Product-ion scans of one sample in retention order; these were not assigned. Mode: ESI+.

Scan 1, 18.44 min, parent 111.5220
High (> 50 %): 88.503 | Mid (10–50 %): 88.004 79.498 | Low (≤ 10 %): 89.002 100.012 85.711 88.447

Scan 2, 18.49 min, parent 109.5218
High (> 50 %): 87.004 | Mid (10–50 %): 77.999 74.998 | Low (≤ 10 %): 96.010 98.014

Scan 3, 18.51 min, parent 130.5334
High (> 50 %): 87.004 | Mid (10–50 %): 113.964 77.999 | Low (≤ 10 %): 96.009 72.937 90.948

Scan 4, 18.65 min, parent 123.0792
High (> 50 %): 123.081 | Mid (10–50 %): 82.053 81.070 67.055 66.909

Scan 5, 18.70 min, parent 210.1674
High (> 50 %): 187.152 105.073 77.042 | Mid (10–50 %): 93.037 59.032 79.021 210.168 75.026 61.011 | Low (≤ 10 %): 81.070 100.057 117.073 95.016 77.005 63.026 145.104 62.990 87.063

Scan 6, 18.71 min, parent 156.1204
High (> 50 %): 105.073 | Mid (10–50 %): 77.042 133.104 59.032 87.062 | Low (≤ 10 %): 93.037 115.094 75.026

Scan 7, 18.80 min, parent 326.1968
High (> 50 %): 303.181 171.014 | Mid (10–50 %): 155.020 153.004 237.097 285.171 | Low (≤ 10 %): 221.103 156.999 137.009 131.086

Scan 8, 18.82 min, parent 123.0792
High (> 50 %): 82.053 | Mid (10–50 %): 123.080 | Low (≤ 10 %): 81.070

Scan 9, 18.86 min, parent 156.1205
High (> 50 %): 105.073 | Mid (10–50 %): 77.042 133.105 93.037 128.089 | Low (≤ 10 %): 59.032 87.063 62.990 115.095 139.074 75.026 156.121 98.048 100.058 81.000

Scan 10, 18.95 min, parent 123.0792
High (> 50 %): 82.053 | Mid (10–50 %): 123.080 | Low (≤ 10 %): 81.070

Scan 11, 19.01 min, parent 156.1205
High (> 50 %): 105.073 | Mid (10–50 %): 77.042 133.105 128.089 93.037 59.032 | Low (≤ 10 %): 87.063 115.094 62.990 81.000 75.026 100.058

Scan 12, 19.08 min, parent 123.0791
High (> 50 %): 82.053 | Mid (10–50 %): 123.080 | Low (≤ 10 %): 81.070

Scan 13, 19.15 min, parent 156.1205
High (> 50 %): 105.073 | Mid (10–50 %): 77.042 133.105 128.089 93.037 | Low (≤ 10 %): 59.032 87.063 98.048 62.990 115.094 139.074 75.026 156.121

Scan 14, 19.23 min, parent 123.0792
High (> 50 %): 82.053 | Mid (10–50 %): 123.080

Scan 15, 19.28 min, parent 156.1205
High (> 50 %): 105.073 | Mid (10–50 %): 77.042 133.105 128.089 93.037 | Low (≤ 10 %): 59.031 87.063 98.048 156.121 62.990 115.094 139.074 121.068 81.001

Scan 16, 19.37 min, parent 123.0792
High (> 50 %): 82.053 | Mid (10–50 %): 123.080

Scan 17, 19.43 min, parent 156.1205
High (> 50 %): 105.073 | Mid (10–50 %): 133.105 77.042 59.032 87.063 | Low (≤ 10 %): 93.037 75.026

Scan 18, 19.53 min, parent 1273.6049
High (> 50 %): 637.306 | Mid (10–50 %): 1273.606 581.245 | Low (≤ 10 %): 147.117

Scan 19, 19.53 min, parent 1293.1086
High (> 50 %): 637.306 659.289 | Mid (10–50 %): 581.243 654.334 | Low (≤ 10 %): 337.024 974.961 147.117 700.316 1273.590 638.309

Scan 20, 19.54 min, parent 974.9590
High (> 50 %): 637.306 659.288 | Mid (10–50 %): 581.240 | Low (≤ 10 %): 83.049 654.333 147.117 337.023

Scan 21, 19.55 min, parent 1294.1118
High (> 50 %): 637.306 659.289 660.292 638.310 | Mid (10–50 %): 581.244 654.327 655.337 | Low (≤ 10 %): 639.314 147.117 337.025 661.292 975.958 582.248 1274.611 659.177

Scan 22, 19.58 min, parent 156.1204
High (> 50 %): 105.073 | Mid (10–50 %): 77.042 133.105 59.032 | Low (≤ 10 %): 87.063 75.026 98.048 128.089

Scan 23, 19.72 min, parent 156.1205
High (> 50 %): 105.073 | Mid (10–50 %): 77.042 133.105 59.032 87.063 75.026 93.037 | Low (≤ 10 %): 98.047 139.074 115.094

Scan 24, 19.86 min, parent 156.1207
High (> 50 %): 105.073 | Mid (10–50 %): 77.042 133.105 59.032 | Low (≤ 10 %): 87.063 75.026 93.037 70.065 139.114

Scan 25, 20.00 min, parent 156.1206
High (> 50 %): 105.073 | Mid (10–50 %): 77.042 133.105 128.089 93.037 98.048 | Low (≤ 10 %): 59.032 139.075 87.063 115.094 62.990 156.121 75.026 100.058 110.072

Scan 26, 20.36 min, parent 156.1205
High (> 50 %): 105.073 | Mid (10–50 %): 77.042 133.105 59.032 98.048 | Low (≤ 10 %): 87.063 110.072 139.075 75.026 70.033 51.996

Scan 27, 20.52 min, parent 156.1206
High (> 50 %): 105.073 | Mid (10–50 %): 77.042 133.105 98.048 59.032 139.075 | Low (≤ 10 %): 87.063 75.026 150.826 128.089

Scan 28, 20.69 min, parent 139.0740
High (> 50 %): 98.048 | Mid (10–50 %): 57.021 | Low (≤ 10 %): 139.074 78.936

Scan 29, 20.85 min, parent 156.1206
High (> 50 %): 105.073 | Mid (10–50 %): 77.042 98.047 133.104 139.074 59.032 | Low (≤ 10 %): 115.094 87.062 110.072 97.076

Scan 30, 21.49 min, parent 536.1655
High (> 50 %): 299.062 536.166 91.058 73.047 | Mid (10–50 %): 167.056 503.109 519.139 415.037 267.000 283.031 344.976 149.045 281.051 225.043 | Low (≤ 10 %): 359.030 239.095

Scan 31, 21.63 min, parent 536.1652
High (> 50 %): 299.062 536.166 91.058 | Mid (10–50 %): 167.056 73.047 519.140 503.108 415.038 267.000 283.031 344.977 281.053 225.043 149.045 | Low (≤ 10 %): 239.095 359.027 114.074 61.011

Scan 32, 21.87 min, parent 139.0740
High (> 50 %): 98.048 | Mid (10–50 %): 57.021 139.074 | Low (≤ 10 %): 58.029 122.072

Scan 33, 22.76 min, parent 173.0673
High (> 50 %): 100.025 82.014 150.014 | Mid (10–50 %): 122.019 123.040 118.035 132.004 99.003 104.009 100.112 | Low (≤ 10 %): 141.051 80.993 128.143 78.997 72.081

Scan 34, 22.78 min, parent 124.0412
High (> 50 %): 81.015 60.958 69.008 59.961 | Mid (10–50 %): 90.020 72.009 58.961 101.025 80.016 60.003 78.013 83.015 71.011 119.036 | Low (≤ 10 %): 100.025 89.021 50.998 82.014 56.965

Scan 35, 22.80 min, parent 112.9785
High (> 50 %): 90.001 | Mid (10–50 %): 99.006 71.952 | Low (≤ 10 %): 80.995

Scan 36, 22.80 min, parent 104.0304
High (> 50 %): 60.958 | Mid (10–50 %): 81.015 72.009 | Low (≤ 10 %): 90.020

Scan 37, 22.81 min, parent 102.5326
High (> 50 %): 56.965 | Mid (10–50 %): 79.018 68.012 | Low (≤ 10 %): 59.007 77.017 70.013 68.009 88.024

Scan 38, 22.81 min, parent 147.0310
High (> 50 %): 124.015 | Mid (10–50 %): 123.965 64.928 | Low (≤ 10 %): 106.004 142.026 147.031 60.987 78.997

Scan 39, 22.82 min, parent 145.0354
High (> 50 %): 121.966 122.019 | Mid (10–50 %): 62.929 | Low (≤ 10 %): 103.956 81.014 104.009 78.997 60.987 80.993 97.008 72.009 145.036

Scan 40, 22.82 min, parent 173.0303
High (> 50 %): 150.014 122.019 | Mid (10–50 %): 132.004 99.003 104.009 80.993 | Low (≤ 10 %): 173.030 78.997 60.987 145.036 108.988

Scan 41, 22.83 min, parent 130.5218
High (> 50 %): 87.004 | Mid (10–50 %): 113.964 77.999 85.007 | Low (≤ 10 %): 126.972 67.935 96.010 68.993 72.937 90.948

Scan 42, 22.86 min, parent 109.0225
High (> 50 %): 86.007 | Mid (10–50 %): 77.001 | Low (≤ 10 %): 95.012

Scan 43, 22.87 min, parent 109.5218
High (> 50 %): 87.004 | Mid (10–50 %): 77.999 74.998 | Low (≤ 10 %): 96.010 90.948 86.007 72.937 98.014 68.994

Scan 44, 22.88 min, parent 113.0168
High (> 50 %): 90.001 99.006 | Mid (10–50 %): 71.952 80.996 71.940 | Low (≤ 10 %): 96.081 70.065

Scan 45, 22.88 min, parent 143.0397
High (> 50 %): 79.018 | Mid (10–50 %): 70.013 56.965 88.023 | Low (≤ 10 %): 61.008 120.024

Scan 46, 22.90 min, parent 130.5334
High (> 50 %): 87.004 | Mid (10–50 %): 77.999 113.964 | Low (≤ 10 %): 68.993 90.948 85.007 110.020

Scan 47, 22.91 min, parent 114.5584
High (> 50 %): 71.029 | Mid (10–50 %): 62.024 80.035

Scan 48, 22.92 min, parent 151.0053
High (> 50 %): 128.020 87.004 100.025 | Mid (10–50 %): 105.004 68.952 86.993 146.030 118.035 113.964 82.014 77.999 123.014 | Low (≤ 10 %): 68.982 110.009 131.974 123.040 110.020 68.994 96.009 118.984

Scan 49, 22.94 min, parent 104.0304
High (> 50 %): 60.958 81.014 | Mid (10–50 %): 90.020 97.008 72.009 | Low (≤ 10 %): 60.081 62.929 61.040 58.066 63.004 99.003 83.963

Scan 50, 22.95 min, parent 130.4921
High (> 50 %): 87.004 | Mid (10–50 %): 77.999 113.964 | Low (≤ 10 %): 72.937 68.994 90.948 96.009

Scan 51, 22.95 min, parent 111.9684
High (> 50 %): 89.002 | Mid (10–50 %): 98.007 79.997

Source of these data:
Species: Camellia sinensis
Acquired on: Thermo Q-Exactive Focus
Preparation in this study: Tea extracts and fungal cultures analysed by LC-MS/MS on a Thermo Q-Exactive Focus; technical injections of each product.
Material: dark tea leaves
Project: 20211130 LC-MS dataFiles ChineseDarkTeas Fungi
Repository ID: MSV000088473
